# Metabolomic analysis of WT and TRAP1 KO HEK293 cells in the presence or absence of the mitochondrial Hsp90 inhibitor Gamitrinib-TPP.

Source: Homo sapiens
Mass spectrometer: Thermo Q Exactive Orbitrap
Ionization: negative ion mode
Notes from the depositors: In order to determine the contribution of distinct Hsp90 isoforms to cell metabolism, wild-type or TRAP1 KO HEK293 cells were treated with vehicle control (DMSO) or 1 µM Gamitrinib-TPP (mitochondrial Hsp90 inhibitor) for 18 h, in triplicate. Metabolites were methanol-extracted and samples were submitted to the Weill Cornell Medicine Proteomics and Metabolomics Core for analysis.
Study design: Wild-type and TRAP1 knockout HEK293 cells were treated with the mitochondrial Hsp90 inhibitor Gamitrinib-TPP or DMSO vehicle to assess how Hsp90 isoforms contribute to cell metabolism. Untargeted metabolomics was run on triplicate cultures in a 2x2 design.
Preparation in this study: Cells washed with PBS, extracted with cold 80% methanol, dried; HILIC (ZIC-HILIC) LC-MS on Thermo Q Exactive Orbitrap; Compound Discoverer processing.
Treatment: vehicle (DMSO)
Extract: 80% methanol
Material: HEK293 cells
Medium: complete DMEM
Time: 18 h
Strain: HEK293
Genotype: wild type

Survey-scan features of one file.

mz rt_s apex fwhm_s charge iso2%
84.009 796 2.7e4 8 - -
339.200 796 2.6e4 9 - -
156.042 796 2.5e4 27 - -
434.864 798 2.0e5 34 - -
352.914 798 5.7e4 18 - -
111.971 798 3.6e4 20 - -
548.815 798 3.5e4 30 - -
184.002 799 4.4e5 16 - -
238.977 799 1.8e5 16 - -
133.008 799 1.4e5 21 - -
281.979 799 8.6e4 16 - -
194.997 799 6.0e4 35 - -
554.826 799 5.1e4 26 - -
654.769 799 4.0e4 30 - -
133.024 799 3.8e4 13 - -
294.083 799 3.6e4 13 - -
132.998 799 3.2e4 9 - -
156.925 799 2.5e4 20 - -
275.022 800 1.6e5 12 - -
454.839 800 1.3e5 33 - -
132.973 800 1.3e5 19 - -
338.989 800 6.2e4 19 - -
274.025 800 4.0e4 10 - -
360.876 800 3.0e4 25 - -
336.887 802 2.5e5 26 - -
252.973 802 8.3e4 16 - -
167.001 802 6.4e4 23 - -
457.158 802 5.0e4 14 - -
352.861 802 3.6e4 21 - -
449.082 802 3.3e4 9 - -
215.018 802 3.0e4 13 - -
115.007 802 3.0e4 14 - -
358.869 802 2.9e4 9 - -
168.067 802 2.7e4 25 - -
272.948 803 3.1e5 19 - -
351.105 803 1.4e5 13 - -
254.936 803 8.5e4 18 - -
456.847 803 5.9e4 23 - -
308.992 803 5.0e4 10 - -
237.981 803 4.9e4 16 - -
476.821 803 4.2e4 22 - -
498.846 803 2.7e4 18 - -
102.031 803 2.6e4 8 - -
266.968 804 1.6e5 19 - -
222.008 804 3.8e4 14 - -
244.001 804 3.4e4 34 - -
555.137 804 2.7e4 7 - -
238.911 804 2.6e4 16 - -
136.022 804 2.5e4 13 - -
71.014 805 2.2e5 23 - -
308.969 805 1.6e5 19 - -
303.012 805 1.2e5 15 - -
239.035 805 5.9e4 16 - -
396.854 805 4.3e4 19 - -
350.950 805 3.1e4 10 - -
133.010 807 2.6e5 6 - -
362.051 807 3.3e4 14 - -
159.103 807 3.2e4 222 - -
89.027 807 2.7e4 5 - -
319.044 808 1.5e5 23 - -
417.021 808 4.2e4 27 - -
119.039 808 2.8e4 10 - -
129.970 808 2.6e4 22 - -
315.958 809 1.1e5 18 - -
326.934 809 8.7e4 17 - -
685.016 809 5.3e4 14 - -
154.026 809 3.4e4 28 - -
294.906 809 2.7e4 10 - -
395.846 809 2.6e4 6 - -
316.954 811 4.6e5 18 1 -
236.988 811 4.4e5 19 - -
210.008 811 2.1e5 15 - -
235.992 811 1.2e5 19 - -
166.975 811 6.9e4 18 - -
190.015 811 2.8e4 27 - -
314.966 812 2.9e5 15 1 -
394.931 812 1.5e5 15 - -
723.929 812 1.3e5 20 1 -
535.038 812 9.9e4 14 - -
392.943 812 9.4e4 14 - -
745.913 812 7.1e4 23 - -
587.033 812 6.0e4 15 - -
218.007 812 4.5e4 27 - -
472.909 812 3.3e4 11 - -
144.981 812 2.6e4 10 - -
246.968 813 1.3e5 13 - -
282.462 813 9.5e4 16 - -
626.941 813 7.8e4 18 - -
313.463 813 7.4e4 14 - -
320.453 813 4.6e4 15 - -
843.896 813 3.1e4 16 - -
610.968 813 2.9e4 10 - -
633.934 813 2.8e4 10 - -
603.969 814 4.3e5 18 1 -
311.470 814 4.3e5 16 2 -
294.484 814 3.5e5 15 - -
516.973 814 2.4e5 14 1 -
96.973 814 8.9e4 31 - -
313.969 814 8.3e4 18 - -
264.976 814 6.8e4 18 - -
